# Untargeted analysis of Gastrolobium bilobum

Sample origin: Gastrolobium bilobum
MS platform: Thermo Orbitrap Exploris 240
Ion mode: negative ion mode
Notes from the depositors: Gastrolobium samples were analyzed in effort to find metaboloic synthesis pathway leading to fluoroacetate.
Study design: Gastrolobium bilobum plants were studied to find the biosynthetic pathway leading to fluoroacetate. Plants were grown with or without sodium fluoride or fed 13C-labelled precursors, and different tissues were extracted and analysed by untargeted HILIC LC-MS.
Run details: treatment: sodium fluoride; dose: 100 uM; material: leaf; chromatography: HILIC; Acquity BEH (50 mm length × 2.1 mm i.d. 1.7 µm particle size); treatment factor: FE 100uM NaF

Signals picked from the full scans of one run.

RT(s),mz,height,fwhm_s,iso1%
79,161.009,2.0e5,2,-
79,231.012,1.7e5,3,-
79,263.889,1.6e5,1,-
79,224.803,7.7e4,7,-
79,89.024,6.1e5,4,-
79,277.861,2.9e5,2,-
79,279.858,2.5e5,2,-
79,257.947,2.4e5,3,15
79,244.889,1.4e5,3,-
79,296.931,7.8e4,3,-
79,315.885,7.3e4,1,-
79,176.817,6.4e4,5,-
79,379.015,5.2e4,1,-
79,255.822,5.5e5,2,-
79,241.884,2.7e5,2,-
79,242.892,1.8e5,4,-
79,259.816,1.8e5,2,-
79,299.866,1.7e5,1,-
79,245.129,1.6e5,1,-
79,199.942,1.5e5,4,-
79,297.869,1.4e5,2,-
79,243.881,1.3e5,2,-
79,291.135,1.1e5,2,-
79,195.811,7.7e4,2,-
79,227.868,7.1e4,1,-
79,381.031,5.8e4,2,-
79,317.881,5.7e4,1,-
79,252.000,5.5e4,1,-
80,257.819,5.2e5,2,-
80,311.923,6.1e4,2,-
80,253.827,5.2e4,1,-
80,245.947,5.0e4,3,-
80,261.892,2.1e5,2,-
80,197.808,1.1e5,2,-
80,192.900,1.0e5,3,-
80,547.203,7.7e4,1,-
80,185.926,7.5e4,6,-
80,256.822,5.2e4,2,-
80,297.046,3.0e5,3,-
80,370.099,1.9e5,2,-
80,242.052,1.0e5,3,-
80,297.083,6.7e4,2,-
80,243.932,6.5e4,4,-
80,226.801,6.0e4,9,-
80,283.031,5.4e4,3,-
80,425.130,5.4e4,2,-
80,243.012,5.3e4,2,-
80,230.766,5.1e4,2,-
80,159.030,3.5e5,2,-
80,492.172,2.3e5,2,27
80,172.954,7.1e4,4,-
80,136.863,4.9e5,7,-
80,252.073,2.1e5,2,-
80,353.109,1.1e5,2,-
80,104.007,8.3e4,3,-
80,475.146,6.7e4,1,-
80,427.161,1.5e5,1,-
80,161.842,5.9e4,3,-
80,303.070,5.7e4,2,-
80,177.063,5.0e4,2,-
80,242.015,2.7e5,3,-
80,314.109,2.1e5,2,-
81,297.119,1.9e5,2,-
81,208.061,9.1e4,2,-
81,287.090,7.0e4,2,-
81,278.973,6.9e4,3,-
81,68.014,5.5e4,5,-
81,161.885,5.0e4,1,-
81,93.008,5.0e5,6,-
81,328.125,1.0e5,2,-
81,364.873,6.7e4,2,-
81,205.994,6.4e4,3,-
81,437.122,3.3e5,1,19
81,141.868,1.5e5,3,-
81,492.136,1.0e5,1,-
81,515.138,9.1e4,1,-
81,289.002,8.1e4,2,-
81,224.005,1.5e5,4,-
81,293.013,1.2e5,3,-
81,188.861,1.1e5,3,-
81,453.198,8.1e4,2,-
81,505.156,5.8e4,3,-
81,191.855,4.2e5,10,-
81,202.929,1.3e5,5,-
81,311.135,1.2e5,3,-
81,186.898,7.7e4,3,-
81,202.073,6.1e4,1,-
81,470.188,5.8e4,1,-
81,168.836,5.7e4,5,-
81,214.996,1.1e5,4,-
81,68.996,9.3e4,1,-
81,214.022,7.7e4,1,-
81,82.972,6.1e4,4,-
82,87.009,4.0e5,1,-
82,185.866,2.3e5,3,-
82,146.966,1.7e5,1,-
82,151.026,1.5e5,2,-
82,170.833,1.1e5,4,-
82,138.860,9.6e4,5,-
82,466.193,9.1e4,1,-
82,227.055,8.5e4,2,-
82,391.115,7.1e4,2,-
82,172.830,6.1e4,3,-
82,158.847,9.3e4,5,-
82,159.879,6.2e4,1,-
82,243.899,5.4e4,2,-
82,248.080,2.8e5,1,38
82,207.919,1.5e5,3,-
82,341.835,1.3e5,4,-
82,341.085,9.0e4,2,-
82,497.167,8.6e4,2,-
82,386.841,2.0e5,2,-
82,245.984,1.4e5,2,-
82,224.909,1.3e5,2,-
82,143.865,9.3e4,3,-
82,166.833,7.8e4,3,-
82,376.813,5.9e4,1,-
82,215.869,5.1e4,3,-
82,197.890,3.2e5,2,-
82,170.871,2.2e5,2,-
82,306.016,1.2e5,3,-
82,348.859,7.3e4,3,-
82,174.012,5.7e4,6,-
82,199.887,1.2e5,2,-
82,249.929,7.2e4,1,-
82,68.996,6.7e4,1,-
82,266.919,5.8e4,1,-
82,188.888,5.7e4,6,-
82,128.878,5.5e4,2,-
82,386.929,5.0e4,3,-
82,239.902,1.5e5,3,-
82,142.999,1.4e5,4,-
82,212.881,1.3e5,1,-
82,287.002,1.2e5,5,-
82,222.910,9.3e4,2,-
83,256.933,7.4e4,3,-
83,275.063,4.9e4,3,-
83,232.939,1.3e5,1,-
83,271.921,1.0e5,3,-
83,267.035,9.9e4,1,-
83,220.018,6.4e4,4,-
83,215.937,6.4e4,1,-
83,338.859,6.2e4,3,-
83,261.025,2.0e5,2,13
83,415.006,9.8e4,2,-
83,186.934,9.0e4,2,-
83,229.874,7.8e4,3,-
83,441.198,5.7e4,3,-
83,465.154,5.1e4,1,-
83,475.182,5.5e5,1,20
83,271.005,1.8e5,2,-
83,353.054,6.6e4,3,-
83,210.041,2.5e5,1,-
83,102.949,1.3e5,6,-
83,240.998,1.0e5,3,-
83,235.926,5.8e5,4,-
83,321.026,1.4e5,2,-
83,261.048,5.9e4,2,-
83,227.894,5.3e4,3,-
83,173.926,3.9e5,2,-
83,349.867,1.3e5,6,-
84,129.936,2.3e5,2,-
84,116.929,1.8e5,4,-
84,97.004,1.8e5,2,-
84,473.125,1.8e5,2,-
84,337.063,1.5e5,2,-
84,353.037,1.2e5,2,-
84,145.931,5.7e4,5,-
84,256.962,3.8e5,2,-
84,158.034,3.4e5,2,-
84,285.909,2.2e5,3,-
84,140.010,1.7e5,2,-
84,225.897,1.6e5,2,-
84,275.880,1.4e5,3,-
84,221.036,1.2e5,3,-
84,297.965,7.7e4,2,-
84,277.876,6.8e4,2,-
84,436.988,6.3e4,3,-
84,271.030,4.8e5,2,10
84,225.024,4.7e5,3,-
84,114.031,4.3e5,2,-
84,257.914,7.4e4,2,-
84,144.943,6.2e4,5,-
84,145.942,5.0e4,6,-
84,248.080,2.7e5,1,36
84,281.950,1.4e5,2,-
84,188.933,1.3e5,6,-
84,315.833,7.5e4,3,-
84,495.107,6.6e4,2,-
84,331.933,6.1e4,6,-
84,258.962,5.5e4,3,-
84,351.057,1.9e5,3,-
84,321.904,6.0e4,6,-
84,221.030,5.0e4,2,-
84,302.967,2.4e5,3,-
84,370.955,1.1e5,3,-
84,254.935,9.1e4,1,-
84,194.924,5.6e4,7,-
84,185.947,5.4e4,4,-
84,88.004,5.3e4,3,-
